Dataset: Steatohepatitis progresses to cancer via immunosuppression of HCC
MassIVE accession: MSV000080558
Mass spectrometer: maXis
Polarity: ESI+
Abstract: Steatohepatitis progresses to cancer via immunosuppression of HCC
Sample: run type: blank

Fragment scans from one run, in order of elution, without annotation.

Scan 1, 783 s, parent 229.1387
Medium [5-30%]:
163.9649; 187.9842; 145.9525; 169.0020
Strong [>30%]:
229.1391

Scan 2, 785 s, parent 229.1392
Medium [5-30%]:
186.9816; 184.8875; 141.9841; 163.9631
Strong [>30%]:
229.1404

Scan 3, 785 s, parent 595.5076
Weak [<5%]:
578.6025; 550.5630; 310.3047; 574.5233; 96.0886; 286.2519; 77.0427; 451.3806; 556.5215; 259.2424; 235.2030; 408.9877; 123.1208; 185.1132; 329.2786; 587.6855; 160.1181; 304.2313; 434.4170; 546.4890; 576.5432; 338.1990; 458.4062; 593.2589; 113.0917; 245.0278; 513.3845; 575.4231; 109.1024; 175.9563; 217.1976; 245.2235; 299.1267
Medium [5-30%]:
575.5344
Strong [>30%]:
595.5050; 593.4890

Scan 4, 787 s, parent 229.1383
Medium [5-30%]:
213.1237; 90.0526; 119.9725; 212.1658; 211.1327; 135.0657; 130.9629
Strong [>30%]:
229.1393

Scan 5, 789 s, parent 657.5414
Weak [<5%]:
619.5577; 321.9380; 654.5344; 655.5979; 567.0595; 655.2917; 344.2281; 263.2375; 189.1623; 573.5115; 174.0550; 347.2474; 354.0283; 423.8925; 203.1430; 575.5120; 601.5184; 620.5736; 653.8565; 463.4432; 560.1747; 346.2478; 184.0812; 551.4201; 555.5298; 309.2694; 455.3883; 574.5203; 648.5505; 513.3045; 567.1100; 345.2401
Medium [5-30%]:
655.4599
Strong [>30%]:
657.5425; 655.5297

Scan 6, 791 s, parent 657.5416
Weak [<5%]:
620.5694; 654.5295; 573.5223; 619.5538; 223.1349; 654.4666; 655.4113; 317.1979; 185.1537; 419.4031; 574.5395; 525.3474; 653.5179; 175.1481; 347.2572; 590.2369; 161.1364; 181.1947; 247.1261; 326.2799; 487.2980
Strong [>30%]:
657.5425; 655.5275

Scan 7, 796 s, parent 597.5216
Weak [<5%]:
93.0723; 595.3779; 97.1006; 162.9639; 374.2166; 249.2634; 329.3213; 365.1532; 419.1931; 156.1139; 201.1486; 267.2722; 295.3053; 580.4281; 240.2622; 83.0811; 265.2563; 266.2806; 594.1702; 580.5427; 582.5605; 198.1257; 258.2293; 552.4727; 359.3938; 588.9935; 595.2800; 535.4869
Medium [5-30%]:
595.5168; 594.5078; 594.4213; 576.5738
Strong [>30%]:
597.5204

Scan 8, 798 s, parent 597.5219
Weak [<5%]:
375.2596; 594.3522; 156.1103; 201.1497; 309.1404; 593.7653; 226.0327; 285.0105; 595.3884; 125.1324; 131.0850; 399.3234; 577.4371; 181.1539; 576.5347; 133.1030; 288.2969; 352.1385; 399.2152; 579.6060; 174.9885; 575.2250; 333.1821; 113.0923; 238.2486; 286.2620; 531.5012; 593.3902; 419.4141
Medium [5-30%]:
594.4968; 282.2791; 330.2216; 374.2415
Strong [>30%]:
597.5209; 595.5045

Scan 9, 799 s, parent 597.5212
Weak [<5%]:
135.1179; 594.5386; 99.0834; 384.1978; 313.3278; 339.2824; 595.9025; 95.0872; 312.3001; 581.4308; 184.0761; 265.1819; 375.2155; 502.2375; 548.5047; 190.0420; 475.4052; 576.5225; 165.1614; 267.2517; 328.3250; 374.2370; 558.3444; 595.5925; 311.2968; 594.1040; 291.3079; 553.8332; 591.1981
Medium [5-30%]:
594.4815; 595.3718; 282.2860; 247.2399; 578.5637
Strong [>30%]:
597.5229; 595.5026

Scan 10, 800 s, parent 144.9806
Weak [<5%]:
133.9606; 117.9759
Medium [5-30%]:
131.9588; 123.9656; 135.9931; 127.9818; 117.9587
Strong [>30%]:
121.9662; 144.9792

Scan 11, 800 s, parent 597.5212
Weak [<5%]:
136.1193; 576.5527; 173.1110; 266.2423; 568.4521; 201.1412; 193.1505; 155.1062; 221.2235; 333.2797; 193.0776; 526.2709; 533.4683; 165.1544; 253.2556; 272.1274; 387.3194; 243.2100; 339.2812; 265.2411; 374.2198; 571.0015; 594.4534; 592.3360; 300.2772; 551.5430; 279.1544; 594.8664; 592.6338
Medium [5-30%]:
595.5021; 594.4935; 595.3752
Strong [>30%]:
597.5187

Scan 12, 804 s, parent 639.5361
Weak [<5%]:
324.3263; 382.3024; 124.0723; 125.0949; 187.0276; 303.0842
Medium [5-30%]:
636.5197; 636.5546; 573.5253; 594.6011; 593.5967; 636.4721; 195.8105; 463.9940; 275.2387; 449.3450; 593.5488; 637.9298; 98.1038; 526.4418; 217.1973; 377.2946; 576.5510; 301.0740; 353.3206; 526.3622; 565.5684; 101.0630; 121.9542; 340.3253; 374.0515; 528.4892; 624.4325; 637.4366
Strong [>30%]:
639.5321; 637.5107

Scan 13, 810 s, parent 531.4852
Weak [<5%]:
334.2066; 469.2805; 319.2638; 486.2310; 275.0219; 337.8140; 153.0877; 216.0391; 382.9719; 507.8012; 485.4021; 498.2367; 205.1046; 529.2744
Medium [5-30%]:
529.3828; 528.5341
Strong [>30%]:
531.4883

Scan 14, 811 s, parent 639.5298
Weak [<5%]:
115.0767; 583.4891; 461.4013; 501.3993; 295.2603; 100.1229; 163.1101; 246.1763; 296.3324; 311.3047; 384.3315; 620.5623; 316.2762; 429.3813; 540.0833; 614.1884; 311.2640; 299.2633
Medium [5-30%]:
636.5053; 310.3107; 330.2501; 593.6026; 594.6137; 331.2574; 327.3303; 573.5186; 574.5277; 637.6655; 309.3271; 175.1451; 636.5917; 575.5380; 374.3069; 270.2842
Strong [>30%]:
639.5343; 637.5194

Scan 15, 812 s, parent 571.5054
Weak [<5%]:
294.1925; 525.4555; 569.4448; 175.1461; 336.2955; 95.0869; 331.3051; 171.1131; 157.1215; 295.6882; 411.3463; 569.2642; 231.1741; 501.4960; 223.1430; 527.4850; 356.0657; 388.3762; 469.3015; 527.3515; 147.1149; 553.5258; 566.8392; 568.4846; 529.4953; 247.1678; 526.4609; 469.4050
Medium [5-30%]:
569.4956; 568.5648
Strong [>30%]:
571.5079

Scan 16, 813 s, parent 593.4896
Weak [<5%]:
282.2924; 309.3255; 555.5102; 563.4942; 341.2605; 489.4353; 546.1396; 180.1852; 545.4807; 590.3838; 591.3510; 242.2019; 328.3412; 342.2892; 403.3583; 572.5151; 249.2573; 265.2529; 343.2903; 343.3317; 558.5463; 575.4997; 576.5349; 473.7120; 121.0949; 165.1602; 191.1796; 259.2382; 265.2109
Medium [5-30%]:
310.3003; 573.5211; 311.3006; 590.5632; 574.5265; 575.5339
Strong [>30%]:
593.4904

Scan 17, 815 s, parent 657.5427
Weak [<5%]:
654.5018; 654.4273; 175.1533; 638.6382; 654.6208; 640.5680; 628.6330; 573.5037; 249.1461; 288.2688; 496.5709; 235.2108; 137.0939; 638.6076; 377.3073; 380.7421; 557.5167; 139.1089; 309.2957; 598.5176; 189.9933; 619.5670; 303.3063; 614.9916; 161.0072; 299.2405; 371.6675; 287.2750; 617.7029; 621.5660
Strong [>30%]:
657.5421; 655.5275

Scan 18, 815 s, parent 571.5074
Weak [<5%]:
507.4671; 527.4753; 293.2462; 123.1134; 215.1504; 175.1064; 189.1630; 513.5817; 199.1051; 121.1010; 212.0611; 311.2042; 400.7923; 531.1852; 509.7267; 568.5620; 177.1017; 205.1036; 334.2346; 521.3737; 530.9834; 90.9752; 401.4176; 161.1213; 345.2386; 440.9409; 299.2608; 566.9860; 553.4598; 434.2072; 109.0997; 344.8419; 111.0786
Medium [5-30%]:
525.4743; 569.4903
Strong [>30%]:
571.5073

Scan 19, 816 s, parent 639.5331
Weak [<5%]:
273.2231; 591.4484; 178.0697; 629.4633
Medium [5-30%]:
573.5229; 593.5942; 310.3073; 594.5977; 637.9349; 229.1485; 636.4670; 331.2587; 268.2923; 420.3854; 636.5225; 263.2389; 457.9584; 309.3268; 575.2410; 200.0772; 637.3520; 391.4245; 291.2104; 261.1684; 636.6118; 327.3452; 447.4324; 121.1019; 635.4902; 209.0966; 283.2624; 596.9788; 636.4073
Strong [>30%]:
637.5162; 639.5340; 330.2518

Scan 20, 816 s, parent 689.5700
Weak [<5%]:
620.4190; 524.8501; 101.0690; 414.9689; 687.4475; 176.1370; 391.3850; 686.4759; 396.2197; 625.5765; 635.4750; 411.2644; 447.3009; 669.0467; 140.0636; 367.3959; 245.1440; 504.3925; 623.5396; 110.0703; 136.0793; 223.1005; 225.0227; 609.4161; 251.0557; 357.2730; 647.4599; 241.0674; 658.5193
Medium [5-30%]:
686.5732; 687.5762; 236.8401; 263.1628; 686.5275; 687.4963
Strong [>30%]:
689.5716

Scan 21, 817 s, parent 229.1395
Medium [5-30%]:
186.9820; 119.9757; 149.0709; 147.9545; 148.0879; 142.9852; 144.9875; 163.0026; 211.1301; 134.0786; 184.8861; 145.9484
Strong [>30%]:
229.1375

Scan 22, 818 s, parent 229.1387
Medium [5-30%]:
159.9456; 76.9312; 167.9650; 148.0831
Strong [>30%]:
229.1352

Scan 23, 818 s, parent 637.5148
Weak [<5%]:
573.5236; 290.2735; 635.8428; 309.1378; 149.1310; 335.3362; 593.4268; 621.8812; 579.1847; 634.4253; 211.0434; 109.1033; 539.7945; 593.5931; 252.2615; 163.1444; 165.1233; 293.1762; 279.2333; 123.1132; 195.1322; 297.2194; 326.2147
Medium [5-30%]:
635.5624; 331.2506; 310.3073; 311.3057; 573.5507; 634.4929; 618.6119; 111.1163; 95.0822; 635.1454
Strong [>30%]:
637.5171; 635.4975; 330.2548

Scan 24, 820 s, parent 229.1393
Medium [5-30%]:
186.9775; 129.9674; 119.9761; 142.9903; 184.8873
Strong [>30%]:
229.1381

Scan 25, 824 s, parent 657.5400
Weak [<5%]:
415.9309; 283.2846; 270.2802; 431.3880; 526.6813; 265.2401; 634.8988; 619.5859; 263.2358; 597.1371; 318.2907; 642.5789; 347.2627; 574.6187; 601.5306; 648.5439; 653.9121; 654.5013; 289.1587; 638.4898; 265.2758; 628.0079; 99.0761; 266.2486; 269.1369; 295.2667; 365.1813; 615.5294; 654.6292; 163.0147
Medium [5-30%]:
655.5204; 638.6039; 282.2780; 264.2732; 301.2906
Strong [>30%]:
657.5437

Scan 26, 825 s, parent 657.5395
Weak [<5%]:
639.6257; 462.3991; 597.5553; 318.3041; 584.8542; 300.2863; 602.5972; 655.3665; 621.6129; 365.1964; 185.0083; 223.1931; 292.2962; 308.3255; 649.7025; 654.5958; 356.3625; 361.3124; 284.2825; 609.4957; 566.3033; 620.5909; 271.2760; 323.0164; 423.1708; 436.2088; 615.9638; 654.5109; 399.3868; 648.0870
Medium [5-30%]:
655.5324; 282.2794; 264.2737; 638.6064; 655.4214
Strong [>30%]:
657.5445

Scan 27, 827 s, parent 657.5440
Weak [<5%]:
121.1056; 300.2887; 282.2797; 529.5040; 283.2436; 265.2849; 639.6113; 620.4220; 269.2429; 650.7316; 654.5191; 387.1773; 432.3958; 602.5403; 211.1893; 474.6929; 654.0050; 175.0004; 310.3115; 448.4448; 556.5161; 315.1528; 433.3627; 347.2516; 399.3476; 472.4951; 629.5300; 241.0501; 263.2317; 569.2631
Medium [5-30%]:
655.5276; 638.6041; 620.5695; 655.4663; 100.9744
Strong [>30%]:
657.5424

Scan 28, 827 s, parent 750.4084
Weak [<5%]:
693.3428; 750.4025; 146.9796; 746.1777; 263.9396; 709.2514; 713.3882; 709.4589; 746.6105; 220.1029; 306.0965; 709.5042; 179.0848; 473.1606; 489.1696; 490.1808; 696.3522; 748.5857; 487.3145; 654.2751; 710.2820; 422.9543; 505.1895; 571.0593; 726.1848; 747.6040
Medium [5-30%]:
712.3801; 184.0712; 695.3378; 746.5167; 694.3637; 746.8530; 219.0896
Strong [>30%]:
709.3822; 711.3798; 710.3830

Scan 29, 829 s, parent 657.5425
Weak [<5%]:
300.2875; 655.4652; 396.2264; 279.9788; 638.6198; 488.4334; 235.1349; 639.5272; 171.1157; 642.5366; 619.4933; 654.6445; 261.2232; 581.1691; 654.6032; 252.2651; 301.2148; 417.1524; 655.9921; 451.3911; 620.5968; 479.9702; 282.9070; 351.2860; 572.5073; 603.5781; 198.1097; 629.5408; 621.4507; 289.0245
Strong [>30%]:
657.5425; 655.5314

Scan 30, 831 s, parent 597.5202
Weak [<5%]:
198.7701; 356.2292; 594.5585; 594.7468; 226.9565; 189.0510; 583.3884; 361.0066; 299.0613; 284.2379; 90.9765; 90.0549; 299.3058; 255.1151; 595.2029; 270.2787; 513.4670; 594.4979; 459.9754; 126.0902
Medium [5-30%]:
594.4529; 595.3719
Strong [>30%]:
597.5226; 595.5049

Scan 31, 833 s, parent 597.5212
Weak [<5%]:
576.5668; 594.2120; 595.3803; 119.0879; 295.1478; 250.2471; 447.8617; 524.4689; 97.0969; 450.2216; 550.5112; 595.1470; 298.2786; 302.3005; 559.0333; 569.4821; 584.0427; 595.2894; 236.0856; 594.4958; 595.5875; 590.8401
Medium [5-30%]:
595.5024
Strong [>30%]:
597.5223

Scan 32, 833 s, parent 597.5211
Weak [<5%]:
594.6092; 577.5462; 433.3029; 595.3826; 595.2661; 319.3206; 594.3072; 189.1667; 595.4186; 346.7788; 308.8732; 521.8694; 478.4563; 311.3081
Medium [5-30%]:
552.3986; 595.3213; 419.6855; 328.3386
Strong [>30%]:
597.5252; 595.5068

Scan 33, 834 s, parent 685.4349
Weak [<5%]:
629.4203; 654.9213; 155.1776; 345.2352; 207.1394; 335.2961; 642.6110; 682.4658; 179.1421; 425.7057; 265.0004; 307.2643; 317.1529; 614.5176; 308.3036; 554.3393; 245.2220; 367.2074; 445.3920; 483.2729; 666.4438
Medium [5-30%]:
683.3990; 681.5280; 682.5466; 132.1015; 619.5066; 683.3249; 619.5538; 683.6368; 648.5169; 409.7749; 683.4485
Strong [>30%]:
685.4366; 683.5611

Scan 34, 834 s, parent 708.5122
Medium [5-30%]:
638.5437; 327.0778; 665.4471; 639.5501; 231.2067; 147.1165; 227.0616; 496.2737; 705.5184; 195.9342; 307.1099; 495.2202; 475.5411; 328.0778; 607.3353; 649.3959; 645.6290; 496.1579; 706.5867; 706.6370; 513.2920; 553.3233; 638.7953; 476.4364
Strong [>30%]:
708.5154; 607.3897; 551.3271; 663.4528; 439.1959; 637.5206; 608.3927; 552.3287; 383.1379; 664.4562; 495.2688; 440.2073

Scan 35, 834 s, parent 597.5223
Weak [<5%]:
268.8631; 595.6113; 594.4948; 342.3578; 587.1157; 236.1385; 571.9522; 310.3004; 473.3386; 558.5702; 275.2288; 594.5294; 500.4832; 586.1368; 594.5678
Medium [5-30%]:
390.3358; 580.4348; 399.2342; 300.2826
Strong [>30%]:
597.5220; 595.5075

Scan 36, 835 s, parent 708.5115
Medium [5-30%]:
439.2000; 496.2666; 608.3924; 383.1340; 637.5226; 440.2007; 552.3321; 385.1478; 331.8966; 552.2828; 639.5312; 705.4791; 638.5307; 609.4025; 447.2184; 496.2262; 171.1346; 307.1070; 704.3880; 363.1709; 694.9652; 113.1358; 327.0711; 441.2086; 520.3455; 331.2493; 337.2202; 499.3580; 553.2750; 705.5486
Strong [>30%]:
708.5109; 495.2653; 663.4535; 607.3878; 551.3295; 664.4587

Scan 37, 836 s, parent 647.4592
Weak [<5%]:
366.2416; 293.2472; 199.0266; 591.3814; 135.1200; 217.0350; 283.1182; 307.2456; 311.0529; 159.0243; 480.9101; 271.1588; 82.9450; 440.8777; 628.5778; 147.1177; 295.1171; 395.2373; 456.3457; 614.5054; 644.2371; 184.0327; 189.1579; 427.3818; 613.4992; 330.1633; 480.2684; 483.4341
Medium [5-30%]:
291.1130; 645.5864; 292.1196; 347.1815; 235.0518; 327.7033; 645.5393
Strong [>30%]:
647.4583

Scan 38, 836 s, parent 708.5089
Weak [<5%]:
199.8126; 705.4653; 384.0955; 330.2394; 339.2851; 385.1326; 425.4269; 384.1313; 663.3573; 639.5322; 186.8642; 440.2265; 609.6727; 663.1982; 363.1716; 429.9122
Medium [5-30%]:
551.3272; 637.5143; 439.1989; 496.2661; 383.1433; 638.5254; 608.3683; 608.4026; 609.3953; 552.3327; 666.4481; 706.4747; 439.1553; 665.4542; 149.1313
Strong [>30%]:
708.5117; 495.2635; 607.3913; 663.4535; 664.4544

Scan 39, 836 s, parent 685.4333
Weak [<5%]:
237.0759; 682.6282; 88.0739; 483.4801; 366.1296; 650.5782; 380.7556; 623.5537; 374.2775; 300.2298; 385.3250; 640.4504; 502.8801; 583.3835; 634.0186; 642.5782; 647.4954; 683.4047; 90.0382; 587.5621; 348.2470; 648.5751; 427.1365; 440.1956; 599.4525; 309.1649; 417.1060; 615.5242; 619.5656; 681.5592; 683.8375; 165.1627; 682.5281
Medium [5-30%]:
683.5573
Strong [>30%]:
685.4347

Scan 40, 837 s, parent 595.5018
Weak [<5%]:
593.4864; 576.5526; 95.0885; 436.2618; 327.3320; 264.2598; 339.3302; 119.0838; 258.2274; 331.3343; 501.4830; 175.1454; 180.9782; 345.3400; 351.3177; 496.3830; 427.2940; 552.4930; 200.1455; 591.0106; 265.2477; 491.9715; 529.4893; 310.3151; 508.8648; 574.5141
Strong [>30%]:
595.5056
